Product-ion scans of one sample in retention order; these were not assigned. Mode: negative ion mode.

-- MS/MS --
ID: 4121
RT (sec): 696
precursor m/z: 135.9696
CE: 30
mz 135.970 intens 1000
mz 92.024 intens 589
mz 93.033 intens 584
mz 109.003 intens 331
mz 99.924 intens 115
mz 92.049 intens 98
mz 80.964 intens 98
mz 108.044 intens 48
mz 105.959 intens 29
mz 65.997 intens 26

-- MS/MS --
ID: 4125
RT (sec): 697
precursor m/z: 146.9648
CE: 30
mz 61.987 intens 1000
mz 59.012 intens 108
mz 120.065 intens 70
mz 129.018 intens 45
mz 57.974 intens 44

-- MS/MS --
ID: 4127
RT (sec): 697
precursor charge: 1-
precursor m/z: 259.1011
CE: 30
mz 96.959 intens 1000
mz 259.101 intens 139

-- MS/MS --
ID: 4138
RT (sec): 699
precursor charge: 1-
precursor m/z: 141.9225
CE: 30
mz 99.924 intens 1000
mz 141.923 intens 107
mz 109.932 intens 86
mz 100.924 intens 83

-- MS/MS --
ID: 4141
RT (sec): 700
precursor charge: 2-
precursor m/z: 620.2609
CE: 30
mz 1181.509 intens 1000
mz 1182.512 intens 629
mz 581.245 intens 217
mz 581.747 intens 191
mz 113.023 intens 146
mz 1183.502 intens 131
mz 943.429 intens 80
mz 781.388 intens 53
mz 96.958 intens 52
mz 582.245 intens 47

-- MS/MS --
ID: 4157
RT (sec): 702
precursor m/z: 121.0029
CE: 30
mz 94.028 intens 1000
mz 61.987 intens 646
mz 65.997 intens 551
mz 121.003 intens 147
mz 93.033 intens 45

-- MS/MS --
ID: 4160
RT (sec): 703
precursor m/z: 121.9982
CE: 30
mz 94.028 intens 1000
mz 61.987 intens 445
mz 95.012 intens 187
mz 65.997 intens 124
mz 66.033 intens 65

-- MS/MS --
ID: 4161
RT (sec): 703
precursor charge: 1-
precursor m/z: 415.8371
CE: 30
mz 61.987 intens 1000
mz 115.014 intens 72

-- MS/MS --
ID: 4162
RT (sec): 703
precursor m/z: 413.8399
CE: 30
mz 61.987 intens 1000
mz 115.014 intens 76

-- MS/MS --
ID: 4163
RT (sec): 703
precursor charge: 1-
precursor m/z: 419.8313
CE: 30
mz 61.987 intens 1000
mz 115.013 intens 81

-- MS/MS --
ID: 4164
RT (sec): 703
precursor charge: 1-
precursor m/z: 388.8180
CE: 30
mz 115.014 intens 1000
mz 87.018 intens 168
mz 95.000 intens 57

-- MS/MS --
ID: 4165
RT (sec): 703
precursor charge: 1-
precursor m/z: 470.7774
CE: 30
mz 116.927 intens 1000
mz 117.927 intens 95

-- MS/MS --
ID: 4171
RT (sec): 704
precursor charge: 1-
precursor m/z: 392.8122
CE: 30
mz 115.014 intens 1000
mz 87.018 intens 142

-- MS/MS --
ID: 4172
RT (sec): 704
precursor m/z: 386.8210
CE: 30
mz 115.014 intens 1000
mz 87.018 intens 173
mz 116.927 intens 103

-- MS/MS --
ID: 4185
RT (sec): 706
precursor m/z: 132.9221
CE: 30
mz 115.919 intens 1000
mz 132.922 intens 153
mz 116.920 intens 102
mz 115.002 intens 102
mz 107.035 intens 85
mz 90.008 intens 59
mz 71.012 intens 43

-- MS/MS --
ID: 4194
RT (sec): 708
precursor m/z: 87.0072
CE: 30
mz 87.007 intens 1000
mz 59.012 intens 113
mz 59.984 intens 28

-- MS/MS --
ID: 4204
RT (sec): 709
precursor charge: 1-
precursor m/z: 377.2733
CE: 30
mz 90.984 intens 1000
mz 61.987 intens 518
mz 336.166 intens 505
mz 104.116 intens 503
mz 54.031 intens 398

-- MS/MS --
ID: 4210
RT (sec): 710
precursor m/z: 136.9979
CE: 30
mz 93.033 intens 1000
mz 109.003 intens 645
mz 93.044 intens 128
mz 99.924 intens 104
mz 94.028 intens 98
mz 65.997 intens 78
mz 80.963 intens 56
mz 92.049 intens 48

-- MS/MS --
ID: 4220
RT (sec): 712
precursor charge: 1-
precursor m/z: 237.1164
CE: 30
mz 237.117 intens 1000
mz 96.959 intens 262
mz 194.905 intens 45
mz 116.927 intens 43
mz 125.927 intens 24
mz 160.188 intens 20
mz 61.987 intens 19
mz 53.953 intens 16

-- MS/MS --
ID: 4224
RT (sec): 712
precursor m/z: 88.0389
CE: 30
mz 88.039 intens 1000
mz 59.012 intens 86
mz 71.012 intens 61

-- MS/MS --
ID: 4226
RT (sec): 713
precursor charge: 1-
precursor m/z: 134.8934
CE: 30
mz 134.893 intens 1000
mz 92.024 intens 60
mz 99.924 intens 12

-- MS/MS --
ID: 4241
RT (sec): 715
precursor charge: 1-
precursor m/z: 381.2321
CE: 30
mz 381.232 intens 1000
mz 94.979 intens 82
mz 61.987 intens 28
mz 92.675 intens 23
mz 141.616 intens 16
mz 59.418 intens 15

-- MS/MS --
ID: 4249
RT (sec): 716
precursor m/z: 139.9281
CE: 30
mz 97.930 intens 1000
mz 98.023 intens 135
mz 96.044 intens 117
mz 99.924 intens 102
mz 139.928 intens 101
mz 107.938 intens 70
mz 68.012 intens 55

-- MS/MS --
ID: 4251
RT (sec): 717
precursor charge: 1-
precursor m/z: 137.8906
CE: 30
mz 137.891 intens 1000
mz 93.033 intens 498
mz 109.003 intens 365
mz 94.028 intens 110
mz 99.924 intens 98
mz 65.997 intens 60
mz 94.036 intens 59
mz 110.006 intens 41
mz 111.018 intens 37
mz 68.013 intens 24
mz 95.023 intens 22
mz 110.023 intens 20

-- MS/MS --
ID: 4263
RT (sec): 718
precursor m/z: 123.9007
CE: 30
mz 94.028 intens 1000
mz 123.901 intens 879
mz 96.044 intens 179
mz 95.012 intens 137
mz 66.033 intens 126
mz 68.996 intens 62

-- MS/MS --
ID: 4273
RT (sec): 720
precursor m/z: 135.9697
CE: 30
mz 135.970 intens 1000
mz 93.033 intens 453
mz 92.024 intens 422
mz 109.003 intens 345
mz 99.924 intens 98
mz 80.964 intens 81
mz 93.044 intens 69
mz 92.049 intens 64
mz 93.027 intens 59
mz 108.044 intens 29
mz 65.997 intens 28
mz 100.924 intens 25

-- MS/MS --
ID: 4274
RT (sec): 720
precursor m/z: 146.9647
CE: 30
mz 61.987 intens 1000
mz 59.012 intens 74
mz 120.065 intens 61

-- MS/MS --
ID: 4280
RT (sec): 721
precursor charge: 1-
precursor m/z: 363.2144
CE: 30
mz 61.987 intens 1000
mz 226.987 intens 45

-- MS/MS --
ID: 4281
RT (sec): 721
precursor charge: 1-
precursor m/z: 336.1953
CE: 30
mz 61.986 intens 1000
mz 143.965 intens 180
mz 141.322 intens 180
mz 69.724 intens 177
mz 96.679 intens 172
mz 58.017 intens 156
mz 71.513 intens 149
mz 59.162 intens 142

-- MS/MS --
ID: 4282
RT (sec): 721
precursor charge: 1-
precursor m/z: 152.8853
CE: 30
mz 120.896 intens 1000
mz 109.028 intens 449
mz 126.018 intens 319
mz 152.886 intens 268
mz 108.044 intens 122
mz 119.899 intens 115
mz 109.040 intens 111
mz 123.044 intens 90
mz 125.046 intens 76
mz 121.896 intens 42

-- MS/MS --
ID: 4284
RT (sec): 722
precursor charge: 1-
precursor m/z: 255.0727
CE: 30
mz 219.846 intens 1000
mz 67.881 intens 208
mz 233.798 intens 178

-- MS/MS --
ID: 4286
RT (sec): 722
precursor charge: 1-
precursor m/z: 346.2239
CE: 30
mz 270.208 intens 1000
mz 214.914 intens 96
mz 329.001 intens 74
mz 271.211 intens 52
mz 316.693 intens 44

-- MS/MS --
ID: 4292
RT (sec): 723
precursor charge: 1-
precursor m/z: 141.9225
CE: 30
mz 99.924 intens 1000
mz 141.923 intens 118
mz 109.933 intens 112
mz 100.925 intens 77

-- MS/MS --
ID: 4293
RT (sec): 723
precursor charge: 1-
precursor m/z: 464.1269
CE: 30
mz 61.987 intens 1000

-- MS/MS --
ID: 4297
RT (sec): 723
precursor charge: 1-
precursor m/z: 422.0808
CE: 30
mz 61.987 intens 1000

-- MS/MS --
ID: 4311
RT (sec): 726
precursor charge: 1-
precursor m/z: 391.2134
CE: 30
mz 115.919 intens 1000
mz 370.231 intens 763
mz 219.304 intens 733
mz 118.761 intens 675
mz 194.486 intens 652
mz 100.639 intens 634

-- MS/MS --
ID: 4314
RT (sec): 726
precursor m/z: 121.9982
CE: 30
mz 94.028 intens 1000
mz 61.987 intens 238
mz 95.012 intens 220
mz 65.997 intens 162
mz 121.999 intens 144
mz 66.033 intens 79
mz 94.979 intens 76

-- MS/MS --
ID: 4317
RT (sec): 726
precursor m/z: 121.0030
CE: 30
mz 94.028 intens 1000
mz 61.987 intens 616
mz 65.997 intens 606
mz 121.004 intens 238
mz 93.033 intens 49

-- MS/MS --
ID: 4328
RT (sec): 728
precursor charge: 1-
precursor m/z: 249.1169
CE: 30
mz 96.959 intens 1000
mz 249.117 intens 337
mz 165.039 intens 56

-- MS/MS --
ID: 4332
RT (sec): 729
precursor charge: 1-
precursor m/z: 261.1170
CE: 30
mz 96.959 intens 1000
mz 261.117 intens 247

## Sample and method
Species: Mus musculus
MS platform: Thermo Q Exactive Orbitrap
Run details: method: negative mode; strain: C57BL/6; time: day 21 after surgery; material: kidney; treatment: unilateral ischemia-reperfusion (UIR); chromatography: Reversed phase; ACQUITY UPLC® HSS T3 column
Project: The metabolomic resetting effect of FG4592 in AKI to CKD transition-day 21
